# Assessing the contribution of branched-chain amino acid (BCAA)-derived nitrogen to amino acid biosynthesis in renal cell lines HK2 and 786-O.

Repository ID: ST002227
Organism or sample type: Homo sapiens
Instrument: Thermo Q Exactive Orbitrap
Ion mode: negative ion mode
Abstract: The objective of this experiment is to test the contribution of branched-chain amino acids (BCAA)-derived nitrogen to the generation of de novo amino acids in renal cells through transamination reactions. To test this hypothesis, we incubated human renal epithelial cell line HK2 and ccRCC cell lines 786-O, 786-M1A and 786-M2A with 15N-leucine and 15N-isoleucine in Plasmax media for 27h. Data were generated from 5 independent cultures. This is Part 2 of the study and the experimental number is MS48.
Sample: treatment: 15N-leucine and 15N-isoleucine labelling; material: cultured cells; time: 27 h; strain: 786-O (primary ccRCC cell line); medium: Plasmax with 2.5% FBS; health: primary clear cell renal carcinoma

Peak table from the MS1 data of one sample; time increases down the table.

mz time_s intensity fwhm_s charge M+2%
78.959 832 7.7e5 11 - -
248.023 832 3.5e5 10 1 -
252.883 832 2.5e5 60 - -
117.019 832 1.8e5 262 - -
204.033 832 1.6e5 14 - -
422.087 832 7.3e4 10 - -
100.040 832 5.8e4 232 - -
126.056 832 5.5e4 13 - -
165.019 833 4.8e5 165 - -
504.928 833 1.4e5 33 - -
268.739 833 6.3e4 119 - -
483.957 835 2.3e5 34 1 -
192.919 835 1.6e5 215 - -
98.024 836 2.5e5 21 - -
78.919 836 1.9e5 10 - -
85.029 836 1.7e5 13 - -
351.859 836 7.3e4 44 - -
199.133 836 5.0e4 214 - -
332.858 837 1.2e5 48 1 -
402.994 837 1.0e5 33 - -
161.045 837 6.0e4 52 - -
505.928 837 5.6e4 24 - -
125.900 838 1.7e5 29 - -
442.016 838 9.8e4 37 - -
251.961 838 7.1e4 38 - -
170.082 838 6.0e4 223 - -
194.896 838 4.9e4 29 - -
350.860 840 2.5e5 74 - -
96.977 840 2.0e5 14 - -
300.884 840 8.6e4 107 - -
294.867 840 7.1e4 86 - -
274.880 841 1.3e5 120 - -
314.930 841 5.1e4 42 - -
579.026 842 7.7e5 11 1 9
78.959 842 6.9e5 20 - -
242.103 842 4.6e4 33 - -
235.953 843 3.7e5 121 - -
313.930 843 3.0e5 67 - -
80.917 843 2.4e5 113 - -
85.029 843 1.8e5 50 - -
601.007 843 5.2e4 11 - -
144.975 845 3.6e5 5 - -
270.888 845 8.7e4 100 - -
273.882 846 3.3e5 119 - -
260.891 846 1.4e5 108 - -
156.066 846 5.1e4 128 - -
117.928 847 2.2e5 40 - -
194.914 848 5.4e4 9 - -
95.980 850 2.9e5 21 - -
99.925 850 1.3e5 24 - -
219.186 850 7.3e4 9 - -
129.092 851 4.2e5 27 - -
105.936 853 6.4e5 46 - -
125.900 853 1.6e5 21 - -
238.127 853 1.3e5 271 - -
138.019 855 5.6e5 9 - -
76.970 855 2.0e5 33 - -
240.143 855 5.9e4 213 - -
118.918 857 1.5e5 48 - -
194.896 859 4.8e4 18 - -
99.925 860 1.2e5 10 - -
131.082 860 1.2e5 17 - -
138.019 861 6.0e5 39 - -
78.959 861 4.8e5 15 - -
481.976 863 2.8e5 51 - -
126.905 863 8.3e4 247 - -
219.207 863 4.8e4 6 - -
129.092 864 3.9e5 10 - -
78.919 864 1.8e5 28 - -
144.975 865 3.9e5 5 - -
98.024 865 2.4e5 13 - -
102.056 865 2.4e5 39 - -
125.900 865 1.4e5 14 - -
98.967 865 1.2e5 230 - -
219.185 865 7.2e4 19 - -
266.740 865 6.2e4 103 - -
194.914 869 5.3e4 10 - -
98.024 872 2.4e5 22 - -
96.978 872 2.0e5 6 - -
114.934 872 1.6e5 146 - -
99.925 873 1.3e5 14 - -
316.849 873 6.1e4 119 - -
143.915 875 2.4e5 160 - -
194.896 875 5.4e4 23 - -
88.004 875 4.8e4 209 - -
144.975 877 4.2e5 31 - -
117.928 877 3.0e5 34 - -
188.092 877 6.1e4 194 - -
84.009 878 5.7e5 16 - -
129.092 878 3.9e5 12 - -
209.008 878 1.2e5 18 - -
219.142 878 5.0e4 18 - -
194.914 879 6.3e4 18 - -
321.058 881 5.8e5 10 1 -
80.965 881 1.8e5 255 - -
303.047 881 1.3e5 10 - -
342.043 881 1.2e5 10 - -
176.894 881 5.1e4 48 - -
251.469 881 4.8e4 19 - -
302.051 882 8.5e5 10 1 -
240.050 882 9.4e4 10 - -
159.527 882 8.6e4 12 - -
118.926 882 8.5e4 133 - -
216.051 882 7.7e4 10 - -
196.903 883 3.1e5 143 - -
125.900 883 1.4e5 19 - -
280.872 883 1.0e5 164 - -
192.911 885 3.9e5 148 - -
96.978 885 1.9e5 9 - -
338.988 885 1.6e5 91 - -
105.936 886 5.6e5 8 - -
154.947 886 4.5e5 57 - -
99.925 886 1.4e5 16 - -
94.993 891 3.8e5 10 - -
157.123 894 8.5e5 5 - -
125.900 895 1.5e5 18 - -
115.920 896 8.1e4 219 - -
84.009 899 5.8e5 30 - -
117.928 899 3.4e5 25 - -
103.999 899 2.9e5 73 - -
99.925 899 1.1e5 9 - -
382.821 899 5.6e4 126 - -
105.936 900 5.8e5 16 - -
129.092 900 4.2e5 23 - -
102.056 900 2.1e5 12 - -
219.186 900 8.2e4 38 - -
194.914 900 5.3e4 9 - -
485.198 900 5.3e4 13 - -
94.993 907 3.9e5 16 - -
129.092 909 4.1e5 16 - -
125.900 909 1.5e5 10 - -
99.925 909 1.2e5 36 - -
219.184 909 7.8e4 133 - -
154.036 909 6.0e4 198 - -
294.178 909 5.3e4 220 - -
194.914 909 5.0e4 8 - -
174.961 909 5.0e4 24 - -
154.947 911 4.8e5 43 - -
233.923 911 5.5e4 140 - -
174.954 912 1.9e5 194 - -
521.982 915 1.6e5 75 1 -
230.075 915 5.0e4 14 - -
145.098 916 8.0e5 16 1 -
138.019 916 6.1e5 22 - -
105.936 916 5.8e5 6 - -
239.139 916 4.1e5 259 - -
232.924 916 3.6e5 162 - -
125.900 916 1.2e5 10 - -
94.993 917 4.2e5 10 - -
95.980 917 3.3e5 90 - -
85.029 917 1.5e5 29 - -
144.975 918 4.5e5 34 - -
258.890 918 1.0e5 175 - -
78.959 921 2.7e5 25 - -
173.957 921 2.7e5 190 - -
164.035 921 1.8e5 219 - -
94.993 922 4.4e5 5 - -
134.047 922 1.5e5 178 - -
132.923 922 9.7e4 196 - -
219.163 924 8.0e4 141 - -
120.045 925 6.2e4 206 - -
105.936 926 6.7e5 11 - -
80.917 926 2.3e5 23 - -
156.942 928 6.0e5 103 - -
123.902 928 5.2e5 133 - -
84.009 928 5.2e5 4 - -
78.919 928 1.8e5 21 - -
125.900 928 1.8e5 21 - -
134.894 928 9.8e4 8 - -
194.914 928 5.0e4 16 - -
121.029 929 6.7e5 17 - -
102.056 929 2.4e5 49 - -
155.946 929 5.9e4 124 - -
129.092 930 4.3e5 23 - -
115.003 930 1.1e5 34 - -
80.917 933 2.3e5 13 - -
142.917 933 1.7e5 234 - -
107.934 934 3.4e5 52 - -
76.970 934 2.2e5 146 - -
96.977 934 2.0e5 9 - -
156.942 937 6.2e5 12 - -
84.009 937 5.8e5 21 - -
78.959 938 2.2e5 8 - -
105.936 941 7.1e5 19 - -
98.024 942 2.4e5 55 - -
154.947 943 4.7e5 36 - -
78.919 943 1.8e5 19 - -
121.029 944 6.7e5 45 - -
134.961 944 1.8e5 156 - -
125.900 946 1.7e5 18 - -
140.919 946 1.5e5 230 - -
138.019 947 5.6e5 13 - -
78.959 947 2.3e5 12 - -
219.207 950 4.9e4 52 - -
105.936 951 7.0e5 10 - -
94.993 954 5.3e5 13 - -
144.975 954 4.7e5 14 - -
129.092 954 4.0e5 13 - -
98.024 954 2.3e5 10 1 -
85.029 954 1.9e5 105 - -
452.808 954 5.3e4 153 - -
96.960 955 1.0e5 86 - -
144.975 957 4.8e5 8 - -
346.844 957 1.1e5 159 - -
99.925 960 1.1e5 22 - -
129.092 961 4.0e5 6 - -
164.939 963 6.7e4 147 - -
219.186 965 8.0e4 93 - -
129.092 966 4.0e5 6 - -
125.900 966 1.6e5 18 - -
256.890 966 9.9e4 130 - -
156.942 968 6.6e5 28 - -
94.993 968 5.7e5 17 - -
138.019 968 5.7e5 14 - -
78.919 968 1.8e5 73 - -
102.056 971 2.0e5 9 - -
78.959 971 1.8e5 14 - -
107.934 973 3.2e5 30 - -
80.917 973 2.2e5 19 - -
84.009 974 5.5e5 8 - -
123.902 974 4.8e5 45 - -
129.092 974 3.8e5 8 - -
143.915 974 1.8e5 31 - -
98.024 979 2.6e5 69 - -
154.947 981 4.2e5 63 - -
125.900 981 1.6e5 12 - -
99.925 981 1.2e5 66 - -
138.019 983 5.7e5 22 - -
84.009 984 5.9e5 22 - -
94.993 986 6.5e5 17 - -
125.899 987 1.4e5 10 - -
80.917 991 2.1e5 12 - -
156.942 992 7.7e5 30 - -
107.934 992 3.4e5 41 - -
190.918 992 6.9e4 151 - -
95.980 993 3.0e5 18 - -
125.900 993 1.8e5 13 - -
105.936 995 6.8e5 40 - -
121.029 996 6.8e5 12 - -
115.003 996 9.3e4 27 - -
388.833 996 5.1e4 116 - -
142.050 997 6.4e4 64 - -
129.092 999 4.3e5 46 - -
94.993 1000 7.1e5 14 - -
137.035 1001 5.4e4 229 - -
121.029 1002 6.6e5 13 - -
80.012 1004 2.3e5 30 - -
84.009 1006 5.5e5 13 - -
94.964 1006 1.1e5 171 - -
322.861 1006 4.9e4 104 - -
156.942 1008 8.3e5 12 - -
101.024 1008 2.0e5 129 - -
123.902 1009 5.4e5 27 - -
125.900 1009 1.7e5 13 - -
120.972 1009 1.5e5 66 - -
255.900 1009 5.5e4 68 - -
115.003 1011 9.6e4 35 - -
146.965 1013 7.5e5 150 - -
120.972 1013 1.5e5 6 - -
134.961 1014 2.3e5 85 - -
83.036 1014 5.4e4 177 - -
94.993 1015 8.1e5 20 - -
121.029 1015 6.5e5 123 - -
118.009 1017 8.4e4 114 - -
122.967 1020 2.6e5 50 - -
84.009 1022 5.3e5 10 - -
125.900 1022 1.8e5 19 - -
172.969 1024 8.4e4 90 - -
320.873 1024 5.6e4 19 - -
308.882 1026 7.3e4 57 - -
105.936 1029 7.2e5 26 - -
107.934 1029 3.3e5 9 - -
76.970 1029 2.1e5 30 - -
160.949 1029 6.3e4 49 - -
341.868 1032 6.7e4 42 - -
361.864 1032 5.0e4 51 - -
123.902 1033 5.8e5 23 - -
84.009 1033 5.5e5 16 - -
467.828 1033 4.7e4 27 - -
138.019 1035 5.9e5 74 - -
414.846 1035 5.6e4 31 - -
553.796 1035 4.9e4 6 - -
160.849 1036 6.2e4 57 - -
98.024 1037 2.2e5 19 - -
171.847 1037 1.6e5 123 - -
158.975 1037 5.4e4 8 - -
123.902 1038 6.6e5 6 - -
169.849 1038 4.9e5 125 - -
167.851 1038 4.0e5 124 - -
101.980 1038 2.7e5 35 - -
125.900 1038 2.4e5 9 - -
120.972 1038 1.7e5 24 - -
180.951 1038 9.1e4 9 - -
178.975 1038 5.7e4 8 - -
145.970 1038 5.4e4 6 - -
107.934 1040 4.0e5 22 - -
134.985 1040 1.4e5 14 - -
118.918 1040 1.2e5 6 - -
160.935 1040 7.7e4 5 - -
140.965 1041 2.3e5 11 - -
180.957 1041 2.2e5 13 - -
130.963 1041 6.7e4 6 - -
84.009 1042 6.9e5 46 - -
158.943 1042 3.8e5 15 - -
122.981 1042 8.0e4 5 - -
224.915 1043 5.2e5 20 - -
196.935 1043 3.1e5 13 - -
246.929 1043 2.6e5 20 - -
266.928 1043 2.5e5 9 - -
200.957 1043 2.4e5 14 - -
118.951 1043 2.1e5 13 - -
306.896 1043 1.9e5 31 - -
200.932 1043 1.3e5 13 - -
500.813 1045 3.3e5 10 - -
82.973 1045 3.2e5 11 - -
606.779 1045 2.4e5 9 - -
304.900 1045 1.7e5 5 - -
180.925 1045 1.5e5 5 - -
114.936 1045 1.4e5 11 - -
264.907 1046 4.2e5 24 - -
162.982 1046 3.6e5 6 - -
228.896 1046 3.3e5 9 - -
228.969 1046 3.2e5 10 - -
199.955 1046 2.4e5 6 - -
129.055 1046 2.2e5 149 - -
334.834 1046 2.0e5 18 - -
166.949 1046 1.7e5 11 - -
122.953 1046 1.3e5 18 - -
286.923 1046 1.1e5 6 - -
100.982 1047 4.9e5 11 - -
268.918 1047 4.3e5 15 - -
555.823 1047 4.1e5 13 - -
330.879 1047 4.0e5 10 - -
228.940 1047 3.6e5 7 - -
556.804 1047 3.3e5 6 - -
100.975 1047 3.0e5 20 - -
399.883 1047 2.5e5 16 - -
188.912 1047 2.3e5 18 - -
188.966 1047 1.7e5 11 - -
306.921 1047 1.3e5 27 - -
434.842 1048 5.6e5 22 - -
100.001 1048 5.1e5 9 - -
164.977 1048 5.0e5 24 - -
100.988 1048 4.8e5 9 - -
383.888 1048 3.4e5 15 - -
436.843 1048 3.4e5 20 - -
355.901 1048 3.0e5 11 - -
588.834 1048 2.9e5 11 - -
397.859 1050 7.6e5 18 - -
100.989 1050 6.4e5 23 - -
334.916 1050 6.0e5 19 - -
270.928 1050 5.9e5 17 - -
82.973 1050 5.7e5 14 - -
408.882 1050 5.0e5 13 - -
230.946 1050 4.8e5 18 - -
370.871 1050 4.3e5 14 - -
739.256 1050 4.2e5 8 2 -
188.947 1050 3.9e5 22 - -
655.287 1050 3.5e5 8 - -
470.836 1050 3.1e5 16 - -
473.858 1050 3.0e5 6 - -
184.976 1050 2.7e5 25 - -
100.219 1050 2.7e5 11 - -
290.932 1050 2.7e5 13 - -
323.882 1050 1.3e5 15 - -
303.908 1051 8.4e5 13 - -
568.831 1051 7.9e5 14 - -
696.777 1051 7.8e5 10 - -
719.260 1051 5.5e5 6 - -
574.818 1051 4.8e5 17 - -
674.794 1051 4.6e5 10 - -
183.983 1051 4.5e5 13 - -
99.006 1051 4.3e5 23 - -
480.851 1051 3.0e5 8 - -
715.751 1051 2.9e5 5 - -
610.822 1051 2.8e5 5 - -
227.947 1051 2.7e5 10 - -
652.814 1051 2.6e5 9 - -
340.908 1051 2.6e5 8 - -
381.879 1051 2.5e5 10 - -
83.726 1051 2.4e5 11 - -
205.965 1051 2.4e5 10 - -
84.990 1052 8.3e5 24 - -
311.890 1052 8.2e5 16 - -
686.275 1052 8.1e5 6 - -
291.894 1052 8.0e5 20 - -
643.794 1052 7.4e5 8 - -
102.989 1052 7.1e5 27 - -
211.952 1052 6.8e5 18 - -
633.292 1052 6.5e5 9 2 -
417.855 1052 6.2e5 15 - -
450.841 1052 5.8e5 13 - -
683.437 1052 5.8e5 8 - -
522.862 1052 5.2e5 11 - -
495.839 1052 4.1e5 5 - -
576.800 1052 3.8e5 6 - -
537.831 1052 3.8e5 14 - -
293.919 1052 3.8e5 13 - -
454.350 1052 3.7e5 10 - -
503.823 1052 3.4e5 18 - -
